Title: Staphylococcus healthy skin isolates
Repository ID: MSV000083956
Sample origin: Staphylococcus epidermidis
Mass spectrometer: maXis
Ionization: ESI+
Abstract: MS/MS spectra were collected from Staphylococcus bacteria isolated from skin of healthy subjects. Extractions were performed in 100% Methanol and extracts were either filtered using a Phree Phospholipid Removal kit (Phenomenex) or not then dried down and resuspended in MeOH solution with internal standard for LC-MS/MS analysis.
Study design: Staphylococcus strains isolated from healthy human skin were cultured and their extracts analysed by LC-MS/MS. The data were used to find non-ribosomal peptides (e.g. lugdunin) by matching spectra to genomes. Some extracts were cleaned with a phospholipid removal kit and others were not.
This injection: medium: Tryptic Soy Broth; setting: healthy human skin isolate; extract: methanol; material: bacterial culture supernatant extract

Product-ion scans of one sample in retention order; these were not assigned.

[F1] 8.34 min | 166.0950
Peak m/z|Intensity
103.0497|13.4
107.0322|16.8
120.0787|24.2
124.0863|9.2
125.0722|18.4
137.0019|6.6
166.0950|100.0

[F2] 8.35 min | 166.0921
Peak m/z|Intensity
80.9455|9.0
120.0791|21.0
124.0740|12.0
166.0922|100.0

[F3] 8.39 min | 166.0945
Peak m/z|Intensity
120.0840|12.8
124.0871|14.9
166.0975|100.0

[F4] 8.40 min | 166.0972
Peak m/z|Intensity
80.9497|15.4
97.0700|18.3
125.0852|4.9
166.1000|100.0

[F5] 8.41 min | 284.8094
Peak m/z|Intensity
187.0816|60.3
198.8513|50.0
200.8588|38.2
261.8730|51.4
261.8989|100.0
265.2635|67.6
283.1156|44.1
283.2600|72.0

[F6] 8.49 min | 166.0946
Peak m/z|Intensity
80.9489|9.8
107.0187|6.9
120.0779|29.1
139.1059|8.6
139.1257|6.6
166.0980|100.0

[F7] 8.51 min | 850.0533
Peak m/z|Intensity
247.9458|7.1
299.9246|11.9
317.9231|10.0
319.9066|7.3
384.7430|6.7
411.0065|8.9
451.9402|9.4
451.9784|7.9
528.9146|11.4
560.5198|9.4
655.9449|6.9
655.9861|11.2
807.9241|17.0
807.9907|100.0
808.0671|7.7
809.0032|30.1
847.5450|12.3
850.0440|34.9

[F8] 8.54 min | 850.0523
Peak m/z|Intensity
203.1342|15.3
227.9338|12.4
253.1073|12.4
259.9505|13.9
299.9237|25.1
322.7509|14.5
379.1707|11.8
390.7558|17.1
431.9352|12.7
440.0020|13.6
441.9616|15.0
507.3510|11.8
563.9645|13.3
564.2680|12.4
595.0269|15.9
675.9417|13.6
807.9955|100.0
809.0180|27.7

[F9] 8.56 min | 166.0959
Peak m/z|Intensity
120.0830|4.4
124.0750|10.6
139.0907|5.3
166.0943|100.0

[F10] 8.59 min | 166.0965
Peak m/z|Intensity
103.0519|53.5
107.9675|59.3
124.0870|100.0

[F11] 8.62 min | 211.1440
Peak m/z|Intensity
183.1451|15.2
211.1440|100.0

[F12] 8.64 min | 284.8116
Peak m/z|Intensity
116.0505|93.1
184.2129|100.0
210.8648|20.7
238.9243|79.3
239.1006|25.9

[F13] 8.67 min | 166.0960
Peak m/z|Intensity
124.0852|31.2
166.0930|100.0

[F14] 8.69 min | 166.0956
Peak m/z|Intensity
104.0990|5.6
149.0580|22.7
166.0930|100.0

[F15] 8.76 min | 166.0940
Peak m/z|Intensity
124.0822|22.7
125.0715|6.9
166.0973|100.0

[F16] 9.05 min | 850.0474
Peak m/z|Intensity
117.0981|17.5
184.0957|14.2
187.0939|23.3
227.9100|15.3
328.9509|18.1
411.9381|15.9
429.9438|14.8
475.3000|15.3
498.0026|13.4
515.2183|16.7
602.2412|15.3
675.9765|13.4
685.2791|17.0
685.4432|68.5
807.9894|100.0
808.9626|15.1
809.0199|17.3
810.0172|17.0

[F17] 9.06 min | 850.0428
Peak m/z|Intensity
189.0783|14.4
203.0906|18.5
216.9533|16.1
233.1656|22.1
245.9342|13.1
299.0693|13.4
368.9808|14.4
482.9909|17.8
621.2952|20.8
675.9497|14.8
685.3467|25.8
685.4347|63.8
686.4373|31.5
808.0129|100.0
809.0072|22.1
829.7397|13.4
846.5638|18.8
850.0379|40.3

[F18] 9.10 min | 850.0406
Peak m/z|Intensity
134.0906|13.7
183.0897|11.4
228.8594|12.1
276.9666|11.7
328.9571|12.1
348.9791|14.2
431.9448|12.6
563.9675|13.7
655.9716|11.7
675.9707|20.1
685.3909|10.3
685.4426|18.3
686.4291|14.0
805.5545|12.1
807.8700|25.9
807.9974|100.0
809.0109|15.3
850.0373|16.5

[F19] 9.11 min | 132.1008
Peak m/z|Intensity
86.0958|34.4
132.1009|100.0

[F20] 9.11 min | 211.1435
Peak m/z|Intensity
210.1071|16.9
210.1696|4.4
211.1484|100.0

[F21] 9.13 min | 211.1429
Peak m/z|Intensity
167.1527|27.1
211.1463|100.0

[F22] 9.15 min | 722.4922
Peak m/z|Intensity
307.1029|11.9
327.0844|12.0
383.1422|35.3
384.1501|11.6
439.1996|22.7
440.1981|16.6
441.1900|12.0
495.2656|48.5
496.2248|14.2
496.2589|22.0
551.3257|70.3
552.3314|12.3
607.3995|21.8
608.3906|14.8
663.4566|100.0
664.4481|36.4
665.4612|11.4
685.4510|22.0

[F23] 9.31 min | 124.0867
Peak m/z|Intensity
118.5399|1.0
124.0861|100.0

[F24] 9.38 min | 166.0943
Peak m/z|Intensity
80.9496|10.7
125.0806|12.1
164.1434|4.3
166.0940|100.0

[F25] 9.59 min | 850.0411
Peak m/z|Intensity
164.9523|9.7
225.0421|10.3
267.0002|12.0
281.0559|9.9
283.0459|10.4
287.0118|10.3
335.9442|11.5
355.0082|13.3
355.0716|25.1
371.0867|17.7
418.9788|11.7
445.1164|20.9
446.1072|10.4
675.9439|12.4
675.9860|25.3
808.0034|100.0
808.9722|11.3
850.0374|53.6

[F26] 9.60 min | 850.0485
Peak m/z|Intensity
254.9651|12.4
285.0095|7.3
319.9119|7.6
353.3607|7.4
355.0751|11.2
356.0739|21.7
357.0822|7.3
371.1030|25.1
372.0598|8.5
445.1226|9.8
484.3419|7.3
525.9467|7.3
569.2068|8.3
594.9672|8.8
675.9231|9.2
675.9762|11.3
694.0046|9.2
807.9993|100.0

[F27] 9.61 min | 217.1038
Peak m/z|Intensity
171.0516|16.1
174.7464|11.1
217.1017|100.0

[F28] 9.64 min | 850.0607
Peak m/z|Intensity
87.0361|19.3
175.1185|14.5
225.9324|15.1
275.1273|14.2
297.0740|15.4
311.0407|13.4
319.9434|14.5
355.0651|18.7
356.0587|20.7
360.0142|16.2
387.0167|16.8
451.9630|17.6
563.6475|13.4
675.9686|26.8
695.9788|13.4
807.9744|100.0
809.0150|25.4
810.0628|14.0

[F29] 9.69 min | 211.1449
Peak m/z|Intensity
153.0936|14.1
211.1437|100.0

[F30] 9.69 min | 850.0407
Peak m/z|Intensity
228.8897|12.5
246.9169|10.3
267.0014|18.3
279.1174|10.9
285.0746|12.3
342.9065|10.1
355.0021|12.5
355.0760|15.8
371.0426|11.1
371.0929|10.7
431.9316|14.6
451.9626|16.3
503.1210|15.8
792.8214|12.1
807.9213|12.8
808.0033|100.0
808.9879|20.6
809.0286|11.7

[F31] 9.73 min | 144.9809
Peak m/z|Intensity
100.0722|11.7
121.9578|42.2
121.9725|29.3
133.9816|13.2
144.9839|100.0

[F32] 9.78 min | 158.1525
Peak m/z|Intensity
102.0951|18.3
158.1539|100.0

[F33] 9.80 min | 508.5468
Peak m/z|Intensity
109.0790|12.6
124.1176|6.9
171.0220|6.7
185.1165|8.9
243.2447|6.2
253.2750|10.2
254.2448|8.7
256.2570|10.7
270.3081|11.6
271.2708|8.7
282.2435|6.2
282.2841|7.0
283.2806|9.7
284.2980|8.4
341.2485|6.9
353.0974|6.2
421.3582|6.5
508.5452|100.0

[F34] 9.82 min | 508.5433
Peak m/z|Intensity
183.2166|2.6
196.1069|3.6
211.1282|5.2
241.1519|3.4
251.0135|4.4
256.2560|3.7
265.1880|3.7
284.2958|17.9
298.9670|4.1
340.1487|6.8
365.2690|2.9
451.4706|3.5
463.1552|5.2
466.4826|4.1
506.2023|2.9
508.5401|100.0

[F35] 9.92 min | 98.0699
Peak m/z|Intensity
97.0624|19.7
97.0781|33.1
98.0710|100.0

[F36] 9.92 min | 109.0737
Peak m/z|Intensity
108.0754|39.4
109.0679|100.0
